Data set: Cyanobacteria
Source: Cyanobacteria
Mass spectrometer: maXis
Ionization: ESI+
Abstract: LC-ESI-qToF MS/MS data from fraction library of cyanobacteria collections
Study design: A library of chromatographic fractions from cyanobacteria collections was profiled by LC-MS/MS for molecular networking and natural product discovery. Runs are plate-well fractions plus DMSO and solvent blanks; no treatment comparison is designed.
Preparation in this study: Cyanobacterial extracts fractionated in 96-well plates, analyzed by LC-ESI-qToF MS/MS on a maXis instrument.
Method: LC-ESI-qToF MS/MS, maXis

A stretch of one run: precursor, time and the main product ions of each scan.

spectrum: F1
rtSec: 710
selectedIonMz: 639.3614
mz        intensity
===================
226.956   100.0
283.263   75.6
621.394   53.4
155.069   50.4
129.991   49.6
311.297   44.3
637.531   41.2
265.961   35.9
558.279   35.9
515.900   35.1
606.884   35.1
608.346   35.1
637.306   34.3
430.908   33.6
291.750   32.8
325.063   32.8
637.357   32.1
218.111   31.3

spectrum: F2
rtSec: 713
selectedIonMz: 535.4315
mz        intensity
===================
226.954   100.0
265.964   85.1
533.367   77.3
532.353   56.0
533.575   53.9
335.957   41.1
463.775   40.4
282.320   36.2
454.164   36.2
532.866   35.5
343.128   34.8
254.282   34.0
302.982   34.0
330.126   34.0
197.975   31.2
267.093   29.8
284.352   29.8
366.144   29.1

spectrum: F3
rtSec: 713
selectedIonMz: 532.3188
mz        intensity
===================
530.535   100.0
226.954   74.0
529.401   69.9
530.311   69.9
529.313   61.8
529.815   56.9
491.011   47.2
530.371   47.2
189.981   44.7
530.447   41.5
461.311   40.7
307.791   39.0
158.964   38.2
514.284   38.2
362.916   37.4
430.942   36.6
332.133   35.8
227.960   35.0

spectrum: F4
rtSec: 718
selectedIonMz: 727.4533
mz        intensity
===================
685.430   100.0
362.925   71.6
725.024   47.1
226.944   43.1
422.864   40.2
119.083   36.8
725.496   36.8
724.650   36.3
724.463   30.9
243.950   27.5
441.294   27.5
488.884   26.5
663.606   26.5
313.196   25.5
336.939   25.5
641.335   24.5
681.532   24.5
685.493   24.5

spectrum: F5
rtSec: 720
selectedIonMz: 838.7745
mz        intensity
===================
226.952   100.0
702.866   33.2
634.875   25.3
430.911   21.3
362.927   20.8
566.893   17.4
834.628   15.6
770.849   15.0
364.946   12.1
498.897   12.1
771.481   11.9
806.572   11.9
95.091    11.5
515.903   11.5
158.024   11.1
441.306   10.7
431.918   10.5
173.087   9.9

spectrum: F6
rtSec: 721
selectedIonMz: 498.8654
mz        intensity
===================
226.952   100.0
158.964   28.6
362.927   17.5
496.826   15.6
294.942   12.4
497.326   11.8
456.119   11.3
430.919   11.1
496.537   10.6
188.110   8.7
122.033   8.6
228.955   8.1
363.951   7.6
458.964   7.6
184.888   7.4
192.946   7.4
463.283   7.4
368.157   7.2

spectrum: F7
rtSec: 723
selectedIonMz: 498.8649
mz        intensity
===================
226.953   100.0
158.962   24.7
456.304   18.5
362.931   15.2
455.311   14.3
464.286   12.5
495.337   11.4
496.335   11.4
456.342   11.3
297.999   9.4
254.284   8.9
396.183   8.7
496.540   8.7
150.134   8.2
455.116   8.0
198.978   7.8
228.955   7.8
304.967   7.4

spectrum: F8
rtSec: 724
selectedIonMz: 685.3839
mz        intensity
===================
683.432   100.0
226.954   18.8
618.572   16.3
379.922   14.1
362.933   13.2
683.633   12.7
682.641   12.0
356.143   11.1
682.425   10.9
681.435   10.8
637.350   10.4
394.900   9.5
472.176   9.5
265.136   8.7
342.066   8.7
664.446   8.7
664.735   8.7
331.225   8.5

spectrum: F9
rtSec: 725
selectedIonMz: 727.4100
mz        intensity
===================
685.433   100.0
686.438   63.4
687.443   16.5
158.965   7.1
226.953   7.1
592.831   5.9
724.649   5.2
725.583   5.2
724.538   5.1
219.164   4.9
725.412   4.9
657.362   4.6
561.866   4.5
688.439   4.5
415.276   4.4
659.432   4.4
311.940   4.4
122.099   4.1

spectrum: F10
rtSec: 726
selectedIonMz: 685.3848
mz        intensity
===================
683.436   100.0
226.951   29.2
138.043   21.4
158.970   20.5
271.071   15.0
657.426   14.0
362.930   13.8
282.276   11.7
683.540   11.7
682.408   10.9
282.069   9.5
478.226   9.2
620.521   9.0
681.454   9.0
460.413   8.6
311.937   8.4
546.174   8.4
374.201   8.2

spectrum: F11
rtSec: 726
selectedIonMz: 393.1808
mz        intensity
===================
313.097   100.0
339.133   100.0
174.109   94.4
120.991   90.6
199.037   90.6
391.275   86.8
390.268   83.0
158.965   79.2
375.198   77.3
325.163   71.7
231.140   69.8
320.277   69.8
226.957   64.2
391.199   60.4

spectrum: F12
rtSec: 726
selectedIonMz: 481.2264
mz        intensity
===================
441.297   100.0
256.256   22.4
335.195   22.0
312.334   21.1
461.456   21.1
479.177   19.4
226.950   19.0
255.933   19.0
357.383   18.1
315.145   17.7
336.329   17.2
280.994   16.8
451.230   16.8
204.924   16.4
400.988   16.4
437.383   16.4
279.093   15.1
417.131   15.1

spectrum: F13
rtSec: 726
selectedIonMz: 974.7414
mz        intensity
===================
226.952   100.0
362.927   27.3
702.868   25.8
158.967   21.0
315.104   18.4
430.914   18.0
265.964   15.0
673.881   14.7
431.912   13.0
364.087   12.6
743.628   12.4
591.269   12.1
890.343   12.1
869.775   11.9
906.828   11.9
325.063   11.7
439.153   11.7
547.337   11.7

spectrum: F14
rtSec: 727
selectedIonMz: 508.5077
mz        intensity
===================
256.260   100.0
284.294   59.8
270.319   45.5
441.304   40.2
357.188   34.9
371.171   32.8
475.316   31.2
471.098   30.2
503.191   30.2
506.346   30.2
172.104   29.6
442.288   29.6
270.970   29.1
312.327   29.1
283.350   28.0
295.104   28.0
506.436   28.0
226.953   27.5

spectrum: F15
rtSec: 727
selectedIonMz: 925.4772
mz        intensity
===================
571.223   100.0
799.545   98.5
226.951   79.8
603.263   67.3
543.235   65.4
572.244   57.7
516.241   55.3
515.249   54.3
800.553   50.5
587.236   49.0
651.270   48.5
922.005   46.6
243.938   44.2
522.259   43.7
261.134   43.3
520.250   41.3
657.537   38.4
559.228   36.0

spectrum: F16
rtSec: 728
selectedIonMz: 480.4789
mz        intensity
===================
441.292   100.0
478.292   31.1
232.983   29.9
226.958   28.8
399.329   27.7
256.260   26.6
259.917   26.6
439.158   26.6
125.129   25.4
284.299   25.4
441.387   24.9
443.316   24.9
477.800   24.9
478.779   24.9
341.210   24.3
355.172   24.3
175.957   23.7
176.036   23.7

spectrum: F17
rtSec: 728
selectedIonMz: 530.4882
mz        intensity
===================
226.952   100.0
527.418   79.6
362.930   68.1
498.011   60.2
243.941   58.4
188.099   43.4
486.363   43.4
528.553   42.5
364.187   40.7
500.229   40.7
133.082   39.8
158.965   39.8
271.026   39.8
313.137   39.8
421.255   38.9
175.096   38.1
368.959   37.2
173.116   36.3

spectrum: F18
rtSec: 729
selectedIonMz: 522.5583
mz        intensity
===================
480.513   100.0
519.840   47.7
481.520   44.3
520.565   34.8
456.324   32.8
282.313   26.9
338.369   25.9
163.994   25.4
520.319   24.4
383.129   23.4
416.255   23.4
491.338   23.4
464.520   22.9
319.044   22.4
433.213   22.4
519.804   22.4
122.099   21.9
149.059   21.9

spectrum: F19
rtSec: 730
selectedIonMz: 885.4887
mz        intensity
===================
607.252   100.0
547.231   40.5
226.951   30.5
608.261   28.3
606.247   26.9
548.234   18.3
609.265   16.9
883.700   16.4
217.104   15.7
469.298   14.7
719.841   14.5
881.602   13.8
430.915   13.6
227.948   10.9
883.562   10.7
270.975   10.3
416.377   10.3
534.235   10.0

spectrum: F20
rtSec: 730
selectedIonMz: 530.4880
mz        intensity
===================
226.952   100.0
528.543   43.3
481.513   35.3
326.079   34.7
158.964   31.2
169.085   31.2
136.121   29.5
393.223   28.3
137.107   27.8
132.981   27.2
242.923   27.2
315.154   27.2
527.859   27.2
527.813   26.6
225.256   24.9
363.154   24.9
325.021   24.3
265.960   23.7

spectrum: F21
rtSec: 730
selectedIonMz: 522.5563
mz        intensity
===================
480.513   100.0
490.315   49.4
519.331   42.6
188.105   36.3
519.567   35.8
464.517   32.9
393.159   32.4
258.985   31.8
250.885   30.7
282.333   30.7
481.514   30.1
182.198   29.0
266.986   29.0
485.297   29.0
141.172   28.4
334.202   28.4
321.865   27.3
104.109   26.1

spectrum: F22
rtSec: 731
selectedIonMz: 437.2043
mz        intensity
===================
372.167   100.0
289.142   88.1
434.301   88.1
140.091   86.4
315.153   77.9
415.199   77.9
317.116   76.3
293.131   74.6
371.162   74.6
435.210   74.6
248.144   72.8
300.965   67.8
269.070   66.1
366.958   61.0
435.162   61.0
226.945   59.3
377.158   59.3
435.289   50.8

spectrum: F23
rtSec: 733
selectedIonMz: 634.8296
mz        intensity
===================
362.924   100.0
226.952   73.4
158.963   56.1
430.913   52.5
632.583   11.6
294.938   11.2
130.162   10.7
498.902   10.2
432.911   9.5
151.137   8.7
364.924   8.1
431.916   8.1
255.255   8.0
122.096   7.2
215.133   7.0
578.254   7.0
631.442   7.0
631.578   7.0

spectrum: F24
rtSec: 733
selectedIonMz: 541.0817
mz        intensity
===================
502.497   100.0
539.314   71.0
539.361   44.3
122.094   30.7
505.110   30.3
470.323   29.0
127.149   27.6
265.970   27.6
336.912   26.7
149.040   25.4
323.154   25.4
405.128   25.4
521.137   24.6
226.950   22.8
503.500   22.8
387.165   21.9
285.339   21.5
538.328   21.5

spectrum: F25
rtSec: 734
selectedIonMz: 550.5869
mz        intensity
===================
508.546   100.0
509.546   25.0
481.261   23.8
464.508   17.8
547.511   15.8
226.950   14.6
130.157   14.0
254.288   13.9
265.977   12.7
548.606   12.3
343.713   11.1
547.448   9.1
296.119   8.4
299.358   8.4
492.550   8.4
134.098   8.2
548.391   8.1
508.651   7.9

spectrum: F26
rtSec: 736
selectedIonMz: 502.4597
mz        intensity
===================
437.237   100.0
500.514   78.9
226.958   62.1
457.268   47.0
151.132   35.6
439.282   35.6
433.232   33.7
459.229   32.5
364.079   30.1
193.037   28.9
228.957   28.9
351.018   28.3
438.228   28.3
216.931   26.5
416.160   26.5
500.258   26.5
168.878   25.9
265.962   25.9

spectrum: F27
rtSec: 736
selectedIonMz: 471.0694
mz        intensity
===================
469.324   100.0
172.115   94.2
469.289   57.9
468.296   55.4
265.966   54.8
468.548   35.7
469.386   35.7
132.987   32.5
197.018   31.8
288.032   30.6
338.192   30.6
449.322   30.6
325.192   28.7
468.792   28.7
270.986   28.0
467.513   28.0
230.028   27.4
210.997   26.1

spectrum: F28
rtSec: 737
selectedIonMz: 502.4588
mz        intensity
===================
500.514   100.0
226.951   60.8
457.285   41.2
431.916   39.7
437.244   37.3
301.982   25.9
385.195   25.9
122.101   24.9
184.889   24.9
436.946   24.9
499.290   24.4
289.180   23.4
333.115   22.5
250.988   22.0
373.293   22.0
195.102   21.5
353.236   21.5
368.935   21.5

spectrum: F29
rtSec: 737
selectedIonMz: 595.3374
mz        intensity
===================
525.282   100.0
294.939   67.5
530.531   60.0
256.267   59.1
593.548   59.1
492.546   58.3
226.950   56.6
255.287   44.1
288.156   44.1
325.066   42.5
469.267   42.5
551.567   42.5
336.354   41.7
509.252   41.7
242.293   40.0
219.137   39.2
365.272   39.2
520.719   39.2

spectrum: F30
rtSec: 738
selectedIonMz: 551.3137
mz        intensity
===================
508.543   100.0
509.547   29.0
481.263   18.6
254.283   10.7
482.257   9.7
549.374   8.5
256.266   8.4
510.546   7.8
197.983   7.5
436.219   6.9
527.263   6.0
310.368   5.9
464.518   5.8
507.090   5.8
383.300   5.5
509.355   5.5
465.520   5.4
259.081   5.3

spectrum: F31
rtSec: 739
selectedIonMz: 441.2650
mz        intensity
===================
371.161   100.0
439.246   82.9
438.241   81.8
357.155   63.7
167.106   59.1
280.964   59.1
372.173   59.1
214.121   55.7
275.115   55.7
273.099   50.0
419.227   47.7
301.136   46.6
217.116   45.5
439.526   44.3
299.161   42.0
373.167   40.9
374.228   40.9
286.311   39.8

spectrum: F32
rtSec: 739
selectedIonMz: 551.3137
mz        intensity
===================
508.544   100.0
509.545   70.1
481.255   21.4
510.564   18.3
254.272   12.5
298.344   12.3
226.948   12.0
485.191   11.7
549.471   11.3
549.318   10.8
129.990   10.0
428.191   9.1
254.306   8.9
466.249   8.9
315.256   8.6
503.239   8.4
511.369   8.3
155.071   7.9

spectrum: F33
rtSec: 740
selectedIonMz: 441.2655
mz        intensity
===================
439.252   100.0
226.958   85.8
265.972   70.2
236.996   66.3
246.111   65.0
309.108   57.1
439.222   57.1
185.077   55.9
371.228   55.9
420.976   54.6
273.126   53.3
311.293   53.3
372.156   53.3
242.910   52.0
199.074   50.7
438.237   50.7
259.081   49.4
371.160   49.4

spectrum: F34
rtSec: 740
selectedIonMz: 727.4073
mz        intensity
===================
685.436   100.0
686.438   54.1
226.953   30.7
687.435   28.7
725.654   21.8
362.920   20.1
724.646   19.5
294.933   18.1
723.460   17.8
595.897   17.5
107.088   16.5
219.205   16.5
455.224   16.5
527.478   16.5
724.509   15.8
226.182   15.5
321.168   14.9
439.395   14.9

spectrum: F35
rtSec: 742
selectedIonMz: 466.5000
mz        intensity
===================
463.780   100.0
242.283   57.0
463.277   44.8
464.299   44.8
243.941   39.2
450.850   30.4
397.201   27.1
130.160   24.8
177.057   24.3
271.061   23.8
242.253   23.4
243.248   23.4
435.218   23.4
464.778   23.4
307.194   22.0
215.176   21.0
408.171   21.0
158.963   20.6

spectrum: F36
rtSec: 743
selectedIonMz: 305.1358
mz        intensity
===================
303.138   100.0
217.119   43.4
92.056    31.8

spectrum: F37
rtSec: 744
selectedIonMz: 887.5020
mz        intensity
===================
885.549   100.0
591.258   89.9
609.271   68.4
226.950   58.8
592.259   55.4
608.259   39.2
531.235   34.3
607.250   33.4
466.531   29.5
548.241   23.9
532.231   22.2
883.790   21.8
362.922   19.8
550.241   19.4
549.256   19.2
430.905   17.9
583.879   17.5
610.267   17.2

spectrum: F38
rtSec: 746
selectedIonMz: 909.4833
mz        intensity
===================
226.950   100.0
537.227   57.9
632.254   47.0
631.247   45.7
430.914   36.5
158.964   34.3
555.231   29.0
613.237   28.3
538.230   27.6
905.559   23.6
556.247   23.2
362.923   22.5
625.249   22.3
629.229   21.8
771.874   21.4
587.254   20.3
634.858   19.6
907.845   18.9

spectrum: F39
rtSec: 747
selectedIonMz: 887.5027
mz        intensity
===================
591.259   100.0
609.271   49.6
592.263   48.6
531.242   23.8
608.266   20.5
549.243   17.6
607.259   17.3
467.540   14.6
885.550   13.6
610.275   12.8
559.236   11.1
590.255   9.7
550.256   9.6
226.950   8.8
466.539   8.1
515.244   7.7
547.247   7.7
869.561   7.5

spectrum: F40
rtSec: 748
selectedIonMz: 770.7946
mz        intensity
===================
226.952   100.0
498.899   33.2
430.915   32.6
362.917   22.2
158.964   20.3
294.942   17.3
566.887   15.2
634.876   14.6
702.877   12.4
767.685   11.2
369.884   10.6
265.962   9.7
365.334   9.7
133.107   9.1
227.952   8.5
438.204   8.2
703.870   8.2
357.162   8.0

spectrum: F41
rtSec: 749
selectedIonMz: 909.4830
mz        intensity
===================
631.252   100.0
226.951   82.0
537.225   76.5
555.236   68.7
632.254   55.5
587.255   47.2
538.230   42.0
581.216   41.5
613.238   40.5
634.875   35.0
362.922   30.0
430.918   29.2
629.231   27.5
770.844   25.7
702.857   23.7
588.278   23.0
907.539   21.0
557.219   19.7

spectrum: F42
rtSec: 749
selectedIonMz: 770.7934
mz        intensity
===================
226.952   100.0
158.964   37.3
566.893   32.2
430.917   29.2
362.927   26.2
498.899   25.7
634.874   16.2
243.933   12.1
340.890   9.6
366.939   8.7
294.935   8.1
265.961   7.9
255.156   7.8
364.269   7.8
101.058   7.4
703.890   7.4
702.872   7.2
175.955   6.8

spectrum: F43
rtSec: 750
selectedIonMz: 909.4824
mz        intensity
===================
226.951   100.0
631.246   74.8
537.224   66.8
555.233   59.6
430.913   51.4
632.253   43.4
634.876   41.1
770.845   38.5
587.261   31.1
613.236   30.2
538.223   29.4
556.237   26.2
158.964   25.7
702.863   22.6
566.885   22.0
581.213   21.2
582.221   15.7
511.254   15.6

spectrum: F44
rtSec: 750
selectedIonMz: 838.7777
mz        intensity
===================
226.951   100.0
430.915   53.1
566.887   49.5
362.931   31.6
770.855   29.5
702.860   29.3
432.921   24.2
498.903   16.4
634.861   16.4
282.971   12.1
567.889   11.9
434.915   10.0
227.958   9.6
158.963   9.5
466.523   9.5
178.125   9.3
165.014   9.1
311.287   9.1

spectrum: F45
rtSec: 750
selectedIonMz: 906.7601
mz        intensity
===================
226.950   100.0
631.253   79.1
904.567   51.0
903.562   46.5
537.222   44.8
555.235   44.6
613.234   41.3
581.217   30.6
587.258   26.4
566.893   26.0
538.241   25.6
625.268   23.1
632.257   20.9
571.233   20.7
362.931   19.0
770.852   18.8
430.915   16.8
581.267   16.8

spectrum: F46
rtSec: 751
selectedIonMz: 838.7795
mz        intensity
===================
226.935   100.0
566.847   53.1
702.810   52.2
430.881   45.3
362.900   40.8
634.828   26.7
498.863   24.0
158.951   18.2
703.821   13.3
770.789   12.7
294.921   9.9
771.471   9.2
242.903   7.8
499.871   7.7
363.893   7.3
504.101   7.1
301.131   6.9
308.879   6.7

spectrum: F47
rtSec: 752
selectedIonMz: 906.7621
mz        intensity
===================
226.934   100.0
631.201   43.7
555.197   38.8
702.812   26.0
770.792   24.8
581.170   24.6
613.198   24.0
430.878   23.8
538.190   22.5
632.209   22.3
634.824   22.2
587.216   21.3
362.899   20.5
903.507   20.0
904.504   19.0
537.182   18.2
588.228   14.3
556.197   14.0
